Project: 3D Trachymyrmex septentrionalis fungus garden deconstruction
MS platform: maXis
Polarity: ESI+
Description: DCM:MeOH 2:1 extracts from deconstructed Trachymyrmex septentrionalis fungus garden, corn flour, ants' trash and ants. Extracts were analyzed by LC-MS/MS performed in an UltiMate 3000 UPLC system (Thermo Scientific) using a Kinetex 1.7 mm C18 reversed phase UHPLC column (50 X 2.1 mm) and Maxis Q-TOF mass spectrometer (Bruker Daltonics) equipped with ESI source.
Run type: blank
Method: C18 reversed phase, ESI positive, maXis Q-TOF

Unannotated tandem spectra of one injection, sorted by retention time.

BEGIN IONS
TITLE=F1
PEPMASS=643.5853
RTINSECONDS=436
121.016 4
137.010 4
139.025 1
140.028 2
153.007 3
154.987 2
155.020 30
156.019 3
157.011 3
171.015 100
172.014 11
173.013 5
189.021 2
194.029 1
208.088 1
333.247 1
389.290 2
391.306 23
392.308 9
393.300 3
407.299 4
643.588 6
END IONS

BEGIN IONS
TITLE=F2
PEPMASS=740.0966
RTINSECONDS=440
111.037 2
112.052 2
123.086 2
125.062 3
141.050 9
143.064 2
155.069 7
168.109 2
169.092 3
170.098 6
185.076 8
200.101 8
202.082 3
242.137 37
371.235 2
394.296 3
403.322 2
407.215 2
407.271 4
524.348 2
737.404 3
740.100 100
END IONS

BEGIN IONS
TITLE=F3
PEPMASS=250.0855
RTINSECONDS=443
105.035 10
108.069 5
119.092 4
129.032 5
133.096 8
154.074 5
158.034 5
169.068 7
176.065 14
177.069 17
178.078 11
193.090 6
193.133 5
195.079 13
203.044 5
203.073 39
204.079 100
205.081 26
206.097 12
222.089 6
232.073 43
233.080 8
END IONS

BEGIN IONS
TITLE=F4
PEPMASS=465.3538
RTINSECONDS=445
149.041 5
168.003 5
171.144 18
172.149 6
177.084 5
181.115 5
201.032 5
207.036 5
212.154 7
223.064 7
224.073 5
229.005 5
244.096 5
285.006 6
291.203 5
299.055 14
301.037 5
353.227 16
354.239 6
444.362 5
463.375 5
465.350 100
END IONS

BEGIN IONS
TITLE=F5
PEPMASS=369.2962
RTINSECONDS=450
95.088 9
97.103 8
107.090 13
111.046 7
113.058 6
129.071 7
132.087 7
133.109 7
147.076 6
147.122 7
149.131 9
195.132 7
213.166 9
242.182 7
263.170 7
267.003 8
285.016 10
285.264 7
299.064 7
324.329 7
367.223 6
369.294 100
END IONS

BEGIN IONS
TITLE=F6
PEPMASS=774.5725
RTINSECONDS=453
100.114 34
142.121 9
153.125 18
171.135 11
184.071 57
184.131 8
210.139 10
228.154 13
246.164 18
252.236 10
253.211 33
270.234 14
271.246 9
398.287 13
440.383 14
458.370 11
477.321 9
628.522 100
629.507 37
630.491 12
720.538 8
756.571 11
END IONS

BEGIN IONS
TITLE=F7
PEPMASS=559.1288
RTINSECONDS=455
125.101 8
154.137 7
157.111 7
159.033 6
167.059 8
185.085 9
190.089 8
225.063 12
227.030 7
227.052 7
230.243 6
264.046 7
287.005 13
293.233 6
299.067 7
305.022 7
305.236 6
357.065 13
427.351 6
557.344 9
557.396 14
559.132 100
END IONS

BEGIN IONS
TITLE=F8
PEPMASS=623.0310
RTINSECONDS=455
155.020 5
171.014 19
269.936 5
287.946 5
289.942 7
331.953 12
351.960 11
353.954 5
393.971 21
395.965 5
413.977 16
415.974 13
455.987 23
457.982 6
475.994 21
477.990 37
478.985 5
540.006 100
541.007 12
558.015 35
559.018 5
623.030 87
END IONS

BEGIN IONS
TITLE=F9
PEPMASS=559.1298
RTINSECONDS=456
133.110 5
137.136 7
193.083 6
203.145 6
223.063 13
264.098 6
279.219 5
281.052 6
283.029 5
285.008 6
287.010 13
299.049 9
300.064 7
301.030 8
302.061 10
303.041 7
357.060 14
358.062 5
375.065 11
556.555 6
557.342 12
559.126 100
END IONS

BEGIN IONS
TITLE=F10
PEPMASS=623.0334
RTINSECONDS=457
171.014 14
269.937 5
289.941 7
329.956 5
331.952 12
351.962 7
391.302 4
391.974 5
393.970 19
395.972 4
413.979 13
415.974 10
455.988 18
457.984 7
475.993 20
477.989 32
478.989 6
540.008 92
541.014 11
558.015 27
559.018 4
623.033 100
END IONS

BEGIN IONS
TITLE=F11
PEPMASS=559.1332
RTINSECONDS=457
180.135 3
193.084 3
196.142 4
207.024 3
224.066 11
225.051 13
226.045 4
227.042 5
277.102 3
284.058 3
286.002 3
297.118 3
301.033 3
301.062 5
305.246 4
345.200 4
357.064 4
358.069 5
556.513 3
557.378 5
557.417 7
559.130 100
END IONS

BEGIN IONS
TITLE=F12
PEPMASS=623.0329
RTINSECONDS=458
171.015 20
269.939 5
287.947 5
289.945 7
311.949 4
331.954 15
333.949 4
351.959 10
353.958 5
393.971 25
413.976 18
415.974 14
455.986 22
457.983 8
475.992 23
477.989 43
478.983 5
540.005 100
541.007 12
558.016 37
559.023 5
623.031 99
END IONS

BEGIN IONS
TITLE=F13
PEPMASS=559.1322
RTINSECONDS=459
109.103 3
167.056 2
223.059 6
224.070 2
225.041 14
226.044 6
227.031 4
229.032 3
266.999 3
283.027 2
285.010 5
287.007 4
299.059 4
300.060 5
301.061 5
302.058 3
305.022 4
355.064 3
357.067 11
361.029 3
557.392 11
559.131 100
END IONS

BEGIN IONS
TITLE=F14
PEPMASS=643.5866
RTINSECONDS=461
121.016 4
137.009 4
153.004 5
155.020 23
156.019 3
156.998 2
157.016 1
171.015 100
172.015 9
173.012 7
189.025 3
194.030 1
391.304 24
392.307 9
393.302 3
407.299 3
643.588 7
END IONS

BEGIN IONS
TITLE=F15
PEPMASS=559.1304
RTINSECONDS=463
223.063 5
224.066 4
225.058 6
226.043 3
227.042 5
228.041 1
285.010 3
286.008 2
287.007 3
299.063 4
300.064 3
301.059 7
302.058 2
303.020 1
305.016 1
355.068 2
356.068 3
357.069 6
358.067 3
359.064 1
361.025 1
559.130 100
END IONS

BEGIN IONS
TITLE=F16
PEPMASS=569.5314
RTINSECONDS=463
95.020 2
99.064 2
117.039 7
117.075 8
118.082 2
131.090 10
135.087 2
137.132 2
239.233 2
299.238 2
313.293 9
314.295 2
317.252 22
318.255 5
319.265 2
331.304 5
551.526 2
553.524 2
566.643 6
567.586 2
567.648 2
569.531 100
END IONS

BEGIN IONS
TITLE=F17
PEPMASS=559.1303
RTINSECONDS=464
167.055 1
223.064 4
224.062 2
225.054 6
226.045 4
227.040 5
228.045 1
285.008 3
286.009 2
287.010 5
288.010 2
299.063 5
300.064 4
301.057 6
302.061 2
305.019 1
355.063 3
356.071 2
357.066 6
358.058 3
361.028 1
559.130 100
END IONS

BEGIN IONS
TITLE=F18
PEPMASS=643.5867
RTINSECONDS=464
121.014 3
137.009 4
139.025 2
153.004 5
155.021 22
156.019 4
157.006 3
171.014 100
172.015 10
173.012 5
189.025 2
207.085 1
389.286 1
391.304 29
392.306 9
393.304 4
394.302 1
407.296 2
643.587 6
END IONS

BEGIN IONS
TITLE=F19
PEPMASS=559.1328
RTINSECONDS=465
124.087 5
124.121 5
153.047 5
161.144 5
179.066 5
187.081 5
207.173 5
225.060 8
226.050 6
227.027 9
227.048 9
227.146 5
237.074 7
259.267 5
268.978 5
285.147 5
287.010 12
299.049 9
315.212 5
357.072 10
557.406 11
559.134 100
END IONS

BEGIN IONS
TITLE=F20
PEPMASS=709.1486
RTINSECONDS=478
225.044 5
300.065 5
307.173 5
347.177 5
347.292 32
348.292 11
349.270 12
355.079 5
356.073 5
357.072 6
375.077 5
377.268 5
385.238 9
425.345 5
489.352 6
705.501 7
705.541 7
706.534 15
707.171 16
707.466 7
707.516 8
709.150 100
END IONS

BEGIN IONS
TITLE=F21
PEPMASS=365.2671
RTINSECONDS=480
130.050 2
143.093 2
148.088 4
148.996 3
149.025 100
150.028 17
151.029 5
167.034 10
177.053 2
182.102 2
197.013 2
219.031 2
229.000 2
307.142 4
319.252 2
349.271 2
365.263 4
END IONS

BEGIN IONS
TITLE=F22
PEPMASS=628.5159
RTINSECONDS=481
121.015 3
137.009 4
153.002 7
153.127 5
155.019 25
156.999 6
171.016 100
172.015 12
173.012 9
223.066 5
225.042 6
252.231 5
253.216 3
270.244 8
285.008 7
299.063 8
303.022 3
355.067 11
356.072 4
357.070 4
391.309 14
628.516 4
END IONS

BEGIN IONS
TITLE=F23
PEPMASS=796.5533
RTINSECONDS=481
184.075 61
193.117 3
211.127 5
222.119 4
275.205 3
292.223 7
335.226 5
357.189 5
371.283 4
385.232 6
434.335 3
457.292 4
462.356 60
463.357 15
527.323 19
528.324 10
634.441 3
650.499 4
689.458 4
780.552 7
794.489 4
796.554 100
END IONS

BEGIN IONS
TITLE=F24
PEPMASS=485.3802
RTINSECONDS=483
107.042 1
153.008 1
155.060 1
171.014 3
183.104 1
187.128 1
189.016 3
200.207 1
201.137 1
201.155 1
229.154 1
242.113 1
245.086 1
247.006 2
301.100 1
302.273 1
345.174 2
346.170 2
371.218 2
467.330 2
483.308 10
485.378 100
END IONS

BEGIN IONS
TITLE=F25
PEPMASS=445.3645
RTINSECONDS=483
149.022 8
153.019 5
164.038 5
167.055 6
175.015 45
193.091 8
197.004 5
197.046 11
237.179 6
269.186 6
281.223 6
313.184 7
327.247 6
359.035 11
360.040 8
399.321 6
401.297 6
411.369 6
442.356 12
443.233 6
443.359 23
445.365 100
END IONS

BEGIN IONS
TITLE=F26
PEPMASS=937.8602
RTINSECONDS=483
197.013 23
197.077 9
198.988 10
213.008 35
214.986 26
215.986 10
216.970 10
217.001 10
229.005 62
231.009 24
232.998 13
247.015 100
248.017 10
248.988 11
249.012 10
435.278 38
449.298 14
451.290 14
469.281 11
484.309 9
536.615 25
937.863 88
END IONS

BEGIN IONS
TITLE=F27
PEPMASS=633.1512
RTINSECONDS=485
183.099 4
223.065 4
224.059 4
225.048 6
226.045 5
285.016 6
286.013 5
288.019 4
299.051 4
301.056 4
301.163 4
313.274 5
355.063 8
356.070 8
357.055 5
358.069 5
359.026 5
373.101 4
375.079 4
377.229 4
631.474 34
633.149 100
END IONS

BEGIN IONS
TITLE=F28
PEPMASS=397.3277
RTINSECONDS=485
97.104 3
105.074 6
109.101 3
114.089 3
116.072 3
117.079 3
121.103 3
124.123 3
132.061 3
133.105 3
159.085 4
173.141 4
181.088 3
213.061 3
213.164 3
223.146 3
229.111 3
242.280 8
333.086 3
379.308 4
395.309 3
397.329 100
END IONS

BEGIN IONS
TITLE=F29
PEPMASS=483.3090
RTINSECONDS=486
115.076 7
149.022 6
151.147 6
153.092 6
184.071 6
189.017 17
195.110 7
195.136 46
196.141 12
208.058 6
229.074 7
240.154 6
256.262 7
329.171 11
343.151 26
344.152 10
345.178 9
371.225 6
467.323 6
481.252 12
481.349 7
483.307 100
END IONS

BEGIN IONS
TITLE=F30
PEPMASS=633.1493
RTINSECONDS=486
101.063 4
221.226 5
223.067 7
225.045 5
279.122 5
281.153 5
285.013 7
287.013 6
299.063 7
300.064 11
301.061 8
333.209 5
355.074 9
357.068 11
359.031 4
373.100 5
375.080 4
505.338 6
631.299 6
631.355 4
631.481 36
633.148 100
END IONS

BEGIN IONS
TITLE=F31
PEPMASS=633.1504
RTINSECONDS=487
223.066 13
224.062 7
225.040 6
225.070 6
226.059 9
227.038 4
285.011 4
287.006 5
299.061 9
300.060 7
301.060 8
303.028 4
307.186 5
355.071 4
356.065 5
357.070 13
358.074 4
359.044 6
359.083 6
361.031 4
631.474 25
633.150 100
END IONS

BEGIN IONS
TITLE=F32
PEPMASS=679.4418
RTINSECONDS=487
117.093 9
125.096 9
139.117 14
171.016 12
201.062 9
211.098 21
253.116 9
335.247 10
353.284 38
423.193 31
483.373 9
491.316 11
491.343 12
495.392 8
505.358 15
505.424 9
507.366 12
508.366 8
593.403 9
676.504 8
677.444 44
679.433 100
END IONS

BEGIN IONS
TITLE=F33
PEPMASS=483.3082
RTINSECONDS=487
105.069 7
107.090 9
140.077 11
155.038 7
165.124 7
170.998 7
189.014 18
195.132 9
219.023 12
227.018 10
247.215 9
276.143 7
282.311 8
301.081 7
301.111 10
313.289 7
329.179 10
330.109 7
343.146 8
371.224 23
455.364 7
483.304 100
END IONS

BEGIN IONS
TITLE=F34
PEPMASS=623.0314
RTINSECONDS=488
171.015 18
269.936 6
287.949 5
289.945 8
329.960 5
331.953 12
333.951 5
351.959 9
353.956 5
373.965 5
393.970 22
413.977 15
415.973 15
455.989 21
457.983 8
475.993 24
477.991 42
540.007 100
541.008 11
558.016 34
620.708 7
623.032 96
END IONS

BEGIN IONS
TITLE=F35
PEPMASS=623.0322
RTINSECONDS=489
155.020 5
171.015 18
287.947 5
289.944 8
331.953 12
351.959 8
353.957 5
373.965 4
393.971 21
395.965 5
413.978 16
415.972 14
455.988 19
457.981 7
475.996 25
477.990 40
478.990 5
540.006 100
541.008 12
558.017 33
620.709 6
623.032 94
END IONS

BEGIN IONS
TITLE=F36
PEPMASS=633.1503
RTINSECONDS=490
167.054 3
223.064 7
224.063 4
225.047 7
285.011 3
287.004 4
299.062 4
300.059 3
301.061 6
302.059 4
355.075 3
356.070 5
357.066 9
358.071 4
359.022 3
360.025 2
361.024 2
372.098 2
374.086 2
631.422 2
631.472 6
633.146 100
END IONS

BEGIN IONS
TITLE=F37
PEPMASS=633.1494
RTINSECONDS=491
167.053 3
223.065 5
224.064 3
225.052 6
226.043 2
227.034 2
285.010 5
286.014 3
287.010 2
299.061 5
300.064 5
301.062 7
302.058 2
355.070 4
356.071 5
357.068 10
358.067 6
360.025 2
361.028 3
362.028 2
631.484 2
633.150 100
END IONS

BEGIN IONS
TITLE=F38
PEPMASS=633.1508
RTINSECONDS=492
167.057 2
223.064 7
224.065 3
225.047 5
226.044 3
227.042 3
285.010 4
286.011 3
287.006 4
299.061 6
300.064 4
301.060 6
303.020 2
305.018 2
355.071 6
356.071 6
357.067 12
358.071 4
359.031 2
360.028 2
361.026 4
633.151 100
END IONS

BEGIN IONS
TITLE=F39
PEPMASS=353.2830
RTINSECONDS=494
99.062 21
107.054 12
107.087 12
113.078 15
115.060 27
117.073 100
118.072 16
131.090 42
133.107 10
135.085 39
141.111 12
147.082 17
149.099 14
155.126 11
163.115 15
173.139 13
268.984 15
285.012 10
295.283 12
303.012 10
313.294 27
331.304 24
END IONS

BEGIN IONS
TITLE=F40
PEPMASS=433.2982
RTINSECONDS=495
182.995 14
194.998 14
197.008 63
198.998 24
210.995 11
213.009 69
214.011 14
214.993 20
217.005 37
219.000 11
229.002 88
230.003 17
231.018 35
232.998 79
233.997 11
235.004 15
247.013 100
248.015 27
248.996 23
251.047 27
267.092 17
283.086 11
END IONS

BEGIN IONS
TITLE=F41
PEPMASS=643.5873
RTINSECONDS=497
121.016 3
137.011 6
139.024 1
153.004 5
155.020 24
156.025 3
157.000 3
157.020 1
171.015 100
172.015 13
172.991 1
173.015 9
373.289 1
389.283 1
391.309 32
392.311 9
393.316 3
407.303 3
641.475 1
643.590 7
END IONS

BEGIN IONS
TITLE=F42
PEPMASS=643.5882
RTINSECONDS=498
121.013 4
125.098 2
137.008 2
139.024 1
153.003 5
154.005 1
155.019 28
156.021 1
156.998 3
171.014 100
172.013 15
173.014 5
189.028 1
194.029 1
369.229 1
391.303 24
392.310 5
393.308 2
407.304 2
643.588 5
END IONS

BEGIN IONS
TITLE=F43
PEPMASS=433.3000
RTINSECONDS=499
179.001 17
194.995 9
197.013 42
198.016 10
198.992 34
213.007 74
214.006 10
214.988 26
217.002 41
229.001 77
230.001 14
231.015 26
232.999 52
234.000 13
247.011 100
248.007 15
248.997 16
267.091 22
281.107 9
283.086 16
317.090 9
433.304 12
END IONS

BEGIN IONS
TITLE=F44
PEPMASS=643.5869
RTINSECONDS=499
121.015 4
137.011 6
138.014 1
139.030 2
153.005 3
154.006 1
155.020 27
156.020 2
157.017 3
171.015 100
172.015 8
173.014 3
189.025 2
207.091 1
373.290 2
389.281 2
391.307 28
392.309 9
393.309 3
407.307 3
643.588 9
END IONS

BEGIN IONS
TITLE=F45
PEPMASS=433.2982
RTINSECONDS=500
167.069 9
179.001 15
180.982 10
197.012 55
198.990 22
213.005 39
214.986 28
216.999 28
229.002 60
230.002 17
231.019 38
232.016 12
232.999 66
235.002 10
247.012 100
248.012 24
248.999 15
251.046 12
267.090 14
283.085 8
431.332 8
433.297 11
END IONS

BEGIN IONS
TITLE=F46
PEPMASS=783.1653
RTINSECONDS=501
109.102 6
184.076 84
185.080 9
223.065 14
224.067 6
225.047 4
226.050 5
299.064 14
300.065 6
301.064 4
355.070 10
356.072 7
357.067 6
375.083 4
429.095 5
431.087 4
440.253 3
780.521 8
781.195 9
781.530 6
781.588 4
783.172 100
END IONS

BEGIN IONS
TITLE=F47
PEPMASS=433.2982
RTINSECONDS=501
164.989 12
167.068 22
178.999 18
180.984 14
197.012 73
198.011 12
198.993 31
213.004 76
214.987 24
216.999 29
218.000 14
229.000 69
229.999 14
231.016 62
232.994 67
233.996 22
247.012 100
248.015 24
249.010 12
267.092 32
431.318 14
433.296 16
END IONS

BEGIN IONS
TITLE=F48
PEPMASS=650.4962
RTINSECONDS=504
109.106 4
119.088 3
121.102 4
211.136 6
241.113 4
261.110 4
271.170 4
275.206 5
292.224 45
293.226 12
301.022 3
381.263 27
395.229 3
413.263 3
462.356 100
463.358 33
647.146 3
647.389 5
647.441 7
647.503 6
648.745 45
650.498 96
END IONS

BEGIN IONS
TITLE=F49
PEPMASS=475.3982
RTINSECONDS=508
138.068 4
153.011 5
155.021 29
167.068 12
171.014 100
172.014 22
172.988 5
173.009 7
191.138 4
193.072 5
223.121 11
239.109 5
249.066 6
251.039 8
273.179 5
305.134 7
307.111 6
363.178 6
391.304 5
407.275 4
473.343 7
473.394 7
END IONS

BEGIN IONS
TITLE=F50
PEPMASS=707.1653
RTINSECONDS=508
145.103 6
223.061 8
225.064 7
285.008 10
286.021 8
299.064 7
301.064 17
313.279 6
355.065 7
356.078 10
357.063 8
359.027 7
361.030 9
372.102 13
373.096 7
577.378 6
703.528 18
704.546 9
705.472 6
705.532 9
705.564 8
707.174 100
END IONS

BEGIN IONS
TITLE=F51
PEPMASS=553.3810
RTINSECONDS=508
97.106 4
152.154 6
153.112 4
169.050 4
211.049 4
223.064 9
238.079 4
245.081 4
296.332 42
297.332 4
302.063 3
345.083 3
355.067 6
511.286 3
519.201 5
534.613 3
535.619 4
550.526 5
550.629 100
551.355 8
551.518 4
551.633 77
END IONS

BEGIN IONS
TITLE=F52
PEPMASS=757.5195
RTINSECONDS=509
117.094 27
175.137 26
184.074 100
192.143 11
215.147 11
233.171 29
291.199 10
337.269 12
339.291 32
340.286 17
385.365 12
420.321 9
467.375 15
573.479 12
575.502 33
576.508 22
617.582 39
618.589 31
619.578 10
737.475 9
755.521 25
757.513 95
END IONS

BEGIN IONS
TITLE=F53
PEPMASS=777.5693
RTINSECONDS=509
109.103 9
141.065 5
155.107 6
167.058 5
184.074 100
185.067 5
193.118 6
203.037 5
223.064 10
275.203 7
285.013 6
293.216 6
299.068 12
301.053 7
301.133 5
313.278 9
355.066 16
359.024 5
433.304 5
447.126 6
498.377 6
777.569 29
END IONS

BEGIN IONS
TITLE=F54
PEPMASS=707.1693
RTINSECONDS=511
124.088 20
168.062 5
184.069 5
223.066 11
224.062 5
225.054 14
247.164 10
287.013 6
299.060 15
300.057 7
301.061 11
355.071 13
356.068 9
357.069 15
360.033 8
361.022 10
374.073 6
431.073 6
703.536 7
704.542 7
705.480 7
707.168 100
END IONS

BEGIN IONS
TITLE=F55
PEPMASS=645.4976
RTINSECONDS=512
111.117 1
145.105 1
157.106 1
160.129 2
162.042 1
181.090 1
189.092 1
206.140 1
212.161 1
215.133 1
226.110 1
261.185 1
261.225 1
265.157 1
293.215 1
305.173 1
313.271 1
333.209 1
340.397 2
630.517 1
643.473 4
645.497 100
END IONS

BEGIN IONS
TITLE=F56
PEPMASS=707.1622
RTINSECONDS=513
167.056 24
223.066 54
224.065 39
225.050 41
226.048 17
285.013 34
286.009 17
287.011 33
299.066 54
300.063 29
301.062 29
303.023 17
355.073 44
356.076 54
357.071 100
358.070 32
359.029 42
360.037 30
361.033 36
362.028 19
372.110 17
375.082 17
END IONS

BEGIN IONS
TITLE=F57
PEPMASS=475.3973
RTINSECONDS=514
101.050 6
121.008 5
125.059 6
155.025 29
167.072 14
171.017 100
172.021 12
172.997 5
173.017 5
195.002 10
213.005 6
217.121 8
225.124 5
233.000 13
240.122 6
247.014 8
248.995 8
251.049 12
307.115 10
363.181 13
379.322 5
473.403 12
END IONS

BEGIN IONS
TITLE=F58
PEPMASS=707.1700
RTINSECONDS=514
167.057 8
223.064 9
224.062 4
225.048 8
227.043 5
285.006 6
287.008 5
299.060 15
300.068 12
301.059 10
303.019 6
355.067 10
356.072 13
357.070 19
358.072 5
359.026 7
360.035 7
361.021 9
373.086 5
373.108 5
431.078 5
707.167 100
END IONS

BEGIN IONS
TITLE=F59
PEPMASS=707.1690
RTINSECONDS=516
167.055 4
223.064 10
224.063 5
225.046 7
227.043 4
285.010 4
299.061 12
300.062 7
301.059 10
303.020 4
355.071 13
356.072 12
357.067 15
358.066 4
359.033 5
360.029 6
361.022 8
362.026 4
373.103 4
375.085 4
431.087 4
707.170 100
END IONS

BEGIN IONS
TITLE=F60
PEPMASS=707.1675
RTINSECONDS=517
167.056 4
223.064 8
224.064 4
225.056 6
285.009 5
286.008 2
287.006 4
299.063 9
300.063 6
301.060 8
355.070 10
356.071 9
357.067 16
358.065 5
359.028 6
360.027 6
361.025 9
362.026 3
372.099 2
373.099 4
431.084 3
707.169 100
END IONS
